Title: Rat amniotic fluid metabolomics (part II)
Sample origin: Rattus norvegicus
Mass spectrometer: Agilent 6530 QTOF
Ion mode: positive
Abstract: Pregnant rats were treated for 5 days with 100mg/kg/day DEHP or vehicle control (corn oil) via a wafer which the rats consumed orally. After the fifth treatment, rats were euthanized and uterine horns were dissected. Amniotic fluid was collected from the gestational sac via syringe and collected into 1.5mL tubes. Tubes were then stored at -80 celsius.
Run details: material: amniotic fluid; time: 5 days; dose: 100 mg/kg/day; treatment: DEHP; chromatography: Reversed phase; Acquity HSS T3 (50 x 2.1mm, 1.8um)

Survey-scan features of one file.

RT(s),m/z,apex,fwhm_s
148,331.131,1.0e4,7
148,107.017,6.4e3,8
148,571.114,3.6e3,7
148,549.133,3.4e3,7
148,462.612,2.6e3,6
148,540.177,2.6e3,6
148,646.112,2.1e3,3
148,385.052,1.9e3,8
148,397.079,8.6e3,6
148,148.041,6.6e3,9
148,765.203,6.1e3,7
148,451.621,5.7e3,6
148,759.186,4.7e3,7
148,714.217,3.4e3,6
148,758.184,2.5e3,6
148,729.225,2.4e3,7
148,946.255,2.3e3,7
148,538.160,2.2e3,7
148,578.631,2.0e3,8
149,584.146,5.2e3,7
149,550.138,4.5e3,7
149,737.201,3.6e3,8
149,594.105,2.8e3,7
149,562.158,2.6e3,7
149,520.179,2.5e3,7
149,575.121,2.1e3,7
149,473.603,2.0e3,6
149,671.663,2.0e3,7
149,564.133,2.4e3,7
151,320.062,6.2e3,5
151,237.052,5.6e3,6
151,298.080,3.9e3,5
153,72.053,4.5e3,4
153,147.076,2.6e3,22
153,86.067,1.0e4,5
153,185.007,2.4e3,3
153,133.069,2.0e3,7
154,116.038,3.7e3,7
156,563.214,2.7e3,3
157,97.964,2.8e3,3
158,199.138,1.1e4,4
158,121.046,8.4e3,3
158,167.007,4.6e3,3
158,72.076,4.3e3,3
158,283.097,2.3e3,4
158,172.971,8.8e3,3
158,305.080,4.7e3,6
158,132.001,2.9e3,7
160,144.987,1.9e3,26
160,118.086,7.1e3,54
160,182.981,4.6e3,4
160,128.067,2.2e3,12
160,195.111,1.9e3,5
160,174.988,1.9e3,6
161,254.137,2.1e3,3
162,86.096,1.1e4,51
163,227.103,2.0e3,7
163,151.038,2.0e3,6
164,72.081,5.0e3,38
164,194.117,4.6e3,36
164,140.068,2.8e3,23
165,127.049,1.1e4,8
165,161.539,6.5e3,7
165,254.136,4.3e3,5
165,141.026,2.8e3,4
165,147.111,2.4e3,18
166,168.063,6.0e3,7
166,157.082,2.9e3,7
167,178.121,2.4e3,13
168,211.106,3.6e3,8
168,132.004,3.2e3,33
168,250.093,9.1e3,5
168,169.096,6.4e3,8
168,143.998,2.1e3,5
168,145.044,2.0e3,11
169,199.107,4.9e3,9
170,221.089,3.5e3,9
170,227.655,5.3e3,16
170,97.970,3.3e3,15
171,328.139,9.6e3,8
171,295.127,2.8e3,18
171,310.129,2.2e3,9
172,158.003,4.8e3,39
172,61.009,2.9e3,11
173,203.029,2.9e3,9
174,189.123,2.5e3,7
174,267.079,4.3e3,11
174,97.973,3.0e3,7
175,143.034,2.0e3,9
176,129.978,2.0e3,23
176,187.040,9.7e3,5
176,126.981,5.2e3,39
177,249.011,2.9e3,5
177,98.517,2.1e3,6
178,227.138,3.6e3,6
178,107.515,1.9e3,5
178,144.101,1.9e3,8
179,202.143,1.2e4,6
179,211.562,2.7e3,3
179,224.126,2.2e3,5
179,326.144,2.6e3,7
180,188.568,3.7e3,4
180,283.123,6.4e3,6
180,223.111,2.2e3,5
181,129.637,2.3e3,3
181,116.070,3.9e3,141
182,130.081,1.9e3,7
184,227.105,2.3e3,5
185,171.063,4.4e3,6
185,923.013,2.0e3,101
185,128.071,2.0e3,59
186,319.039,2.0e3,5
187,419.184,2.7e3,6
187,200.072,7.7e3,7
188,158.033,3.4e3,14
189,146.117,1.0e4,6
189,147.115,2.3e3,12
189,120.531,4.0e3,18
189,100.112,3.0e3,6
191,151.048,2.9e3,16
191,299.092,6.8e3,20
192,142.062,2.7e3,14
192,367.620,2.3e3,13
193,155.117,3.2e3,7
194,520.176,6.6e3,10
194,279.085,3.4e3,7
194,464.212,2.0e3,10
195,156.047,2.1e3,6
195,130.538,2.7e3,14
195,134.062,2.4e3,4
196,718.267,2.9e3,10
196,740.250,2.9e3,13
196,274.038,2.4e3,10
196,241.089,2.4e3,7
196,142.060,2.1e3,2
196,492.141,6.5e3,4
196,290.082,4.5e3,13
196,734.233,4.5e3,13
196,750.203,2.0e3,8
197,130.038,1.2e4,15
197,493.147,9.5e3,4
197,90.055,9.0e3,11
197,499.158,6.7e3,14
197,264.083,5.9e3,16
197,696.286,5.2e3,4
197,315.063,4.9e3,13
197,359.189,4.3e3,13
197,481.169,3.8e3,5
197,319.036,3.8e3,13
197,184.096,3.5e3,9
197,314.058,2.1e3,6
197,384.116,1.1e4,7
197,111.526,5.1e3,15
197,131.533,2.7e3,15
197,152.047,2.4e3,14
197,115.539,2.3e3,16
199,521.177,2.1e3,11
200,301.066,8.0e3,3
201,140.068,2.4e3,12
203,279.134,4.6e3,9
203,129.979,2.2e3,12
203,151.037,2.4e3,8
204,97.970,3.2e3,17
204,219.055,3.8e3,6
204,59.050,2.3e3,5
205,143.997,2.3e3,16
205,184.995,2.1e3,10
206,100.112,6.6e3,5
206,147.116,2.9e3,7
208,193.094,2.3e3,6
209,203.029,2.7e3,12
209,61.008,2.4e3,12
210,175.118,2.5e3,17
211,278.058,4.0e3,4
211,256.075,4.6e3,4
212,217.105,8.2e3,7
213,221.101,1.9e3,3
214,289.051,9.3e3,7
214,197.128,5.0e3,6
214,133.082,3.6e3,6
214,160.091,3.2e3,7
214,196.097,2.2e3,7
214,431.170,7.9e3,7
214,651.224,7.6e3,6
214,130.066,6.8e3,8
214,161.086,6.2e3,6
214,147.060,6.0e3,7
214,291.046,3.5e3,6
214,143.071,3.4e3,6
214,145.078,2.9e3,5
214,175.114,2.3e3,5
214,245.048,2.3e3,6
215,413.179,8.5e3,6
215,144.080,6.8e3,7
215,243.053,5.4e3,6
215,447.136,4.7e3,7
215,654.220,3.4e3,6
215,131.065,3.4e3,7
215,655.219,3.2e3,6
215,247.128,2.5e3,19
215,170.061,2.4e3,8
215,249.062,2.2e3,9
218,312.131,5.8e3,8
219,334.113,8.9e3,4
219,175.118,2.4e3,7
221,460.193,2.8e3,6
223,201.045,7.0e3,5
223,367.151,2.1e3,7
223,89.531,7.3e3,5
223,98.536,3.2e3,5
224,181.083,1.9e3,6
225,197.128,2.7e3,5
225,59.050,4.7e3,5
226,215.097,9.9e3,4
226,219.055,7.6e3,6
229,131.524,3.3e3,5
229,130.003,1.9e3,15
229,111.011,2.3e3,12
232,461.214,4.0e3,3
232,136.057,2.4e3,3
233,376.195,3.6e3,4
233,132.004,3.4e3,94
233,185.129,3.8e3,6
234,207.109,1.1e4,6
234,272.136,2.3e3,10
235,153.138,3.5e3,5
236,172.977,1.1e4,95
236,182.985,4.6e3,95
237,234.080,3.8e3,39
238,304.151,2.6e3,16
239,143.035,2.1e3,63
239,183.061,2.0e3,7
240,183.064,2.4e3,7
241,143.959,2.1e3,96
241,143.997,2.8e3,17
241,178.083,2.0e3,6
243,178.122,1.9e3,56
245,181.085,3.2e3,6
245,129.979,3.0e3,33
246,229.154,3.0e3,11
246,187.092,2.4e3,6
247,140.068,2.1e3,24
247,187.095,1.9e3,6
249,217.095,5.7e3,6
249,236.128,5.5e3,6
249,286.140,3.6e3,9
249,142.966,3.6e3,96
249,144.001,2.4e3,5
250,116.028,2.1e3,93
250,139.073,4.4e3,5
250,158.997,2.4e3,33
250,171.110,2.0e3,6
252,384.843,2.0e3,7
252,296.136,4.9e3,4
252,151.036,2.0e3,41
253,224.094,2.3e3,13
255,129.979,2.4e3,7
255,182.080,3.3e3,12
255,115.076,2.7e3,9
255,144.000,2.5e3,6
257,217.097,1.1e4,6
257,220.119,3.3e3,4
258,251.071,5.2e3,10
258,175.034,4.7e3,8
258,281.114,3.2e3,12
259,215.023,4.6e3,7
259,226.016,2.5e3,7
260,135.102,2.6e3,5
262,158.117,8.0e3,5
262,146.067,2.1e3,5
263,151.039,2.0e3,5
265,247.085,3.4e3,4
266,247.173,3.4e3,7
267,227.175,7.5e3,4
267,198.044,6.5e3,4
268,97.037,4.6e3,5
269,320.080,2.8e3,5
271,129.984,2.8e3,9
271,229.155,5.2e3,12
272,158.004,4.9e3,95
273,333.696,3.2e3,16
273,150.053,2.3e3,13
274,248.119,3.0e3,9
274,110.009,4.6e3,95
274,143.997,2.7e3,19
275,283.126,2.0e3,5
277,179.068,2.1e3,5
279,164.070,2.5e3,5
280,185.077,2.5e3,13
281,153.036,2.3e3,4
281,211.048,2.1e3,10
282,267.045,2.3e3,8
282,216.061,2.2e3,6
282,251.071,7.9e3,11
282,175.034,6.7e3,9
282,226.017,3.6e3,7
282,189.531,2.4e3,6
283,215.023,7.2e3,10
283,257.037,2.8e3,10
283,242.064,2.5e3,11
283,321.064,2.4e3,7
283,127.985,2.1e3,49
283,168.013,2.0e3,14
283,166.053,2.1e3,4
285,923.013,2.3e3,220
285,147.502,2.0e3,12
285,180.099,2.0e3,3
286,181.083,2.3e3,5
287,202.048,3.7e3,9
290,129.979,2.7e3,16
290,261.132,8.0e3,6
291,129.984,3.0e3,4
291,143.106,1.9e3,10
292,130.159,3.0e3,5
293,190.049,2.2e3,11
295,228.064,5.6e3,6
295,229.062,3.8e3,6
296,174.055,2.2e3,4
296,143.999,2.7e3,8
299,256.116,3.9e3,7
299,157.058,2.0e3,8
299,234.134,7.3e3,8
299,136.544,2.4e3,8
300,281.100,1.0e4,5
301,241.108,2.7e3,6
301,128.986,1.9e3,46
301,166.086,3.6e3,23
301,277.133,3.3e3,5
301,130.002,1.9e3,4
302,158.998,2.6e3,46
303,143.996,2.8e3,19
303,167.013,9.3e3,112
304,329.111,4.8e3,8
304,232.117,2.2e3,9
306,184.995,2.0e3,5
306,151.036,2.1e3,20
309,126.984,7.0e3,95
309,259.087,3.4e3,3
309,129.984,3.0e3,9
311,185.004,1.9e3,8
313,118.094,3.8e3,19
313,211.152,3.1e3,5
313,97.978,2.5e3,14
314,261.134,6.4e3,4
314,262.134,2.0e3,5
316,161.073,3.2e3,5
317,93.055,6.7e3,7
318,273.076,5.2e3,7
318,144.010,2.5e3,5
318,218.037,1.9e3,8
318,274.084,2.6e3,6
319,141.067,5.3e3,8
322,194.125,3.8e3,20
324,132.011,3.2e3,20
324,144.007,2.9e3,7
324,159.007,2.2e3,15
324,86.098,3.9e3,196
325,72.084,2.8e3,78
325,116.037,1.9e3,14
325,181.091,5.1e3,5
325,251.057,3.5e3,4
326,116.072,2.4e3,89
327,170.029,4.5e3,7
327,129.988,3.5e3,10
327,85.049,2.0e3,4
327,126.992,6.9e3,17
328,116.029,2.3e3,129
329,134.041,2.1e3,82
334,185.002,2.2e3,10
334,143.035,2.1e3,40
336,197.130,1.1e4,5
337,151.038,2.3e3,45
338,129.984,3.7e3,16
338,281.101,3.5e3,5
338,127.988,2.0e3,15
339,537.255,2.7e3,8
340,537.503,2.8e3,14
343,212.088,2.4e3,5
344,824.207,1.9e3,4
345,127.986,2.3e3,19
346,334.141,6.6e3,9
346,85.044,2.0e3,18
347,190.109,2.2e3,10
351,144.000,3.1e3,28
353,118.087,3.8e3,239
353,184.998,2.1e3,9
355,170.992,2.1e3,9
357,127.988,2.1e3,13
360,305.159,6.3e3,6
365,211.095,2.0e3,4
367,184.996,2.1e3,4
369,263.140,2.0e3,24
371,184.999,2.1e3,14
371,128.987,2.0e3,41
372,143.999,3.4e3,28
372,251.085,1.9e3,4
376,184.996,2.2e3,7
376,267.080,5.2e3,6
377,245.096,1.2e4,6
377,162.539,3.7e3,6
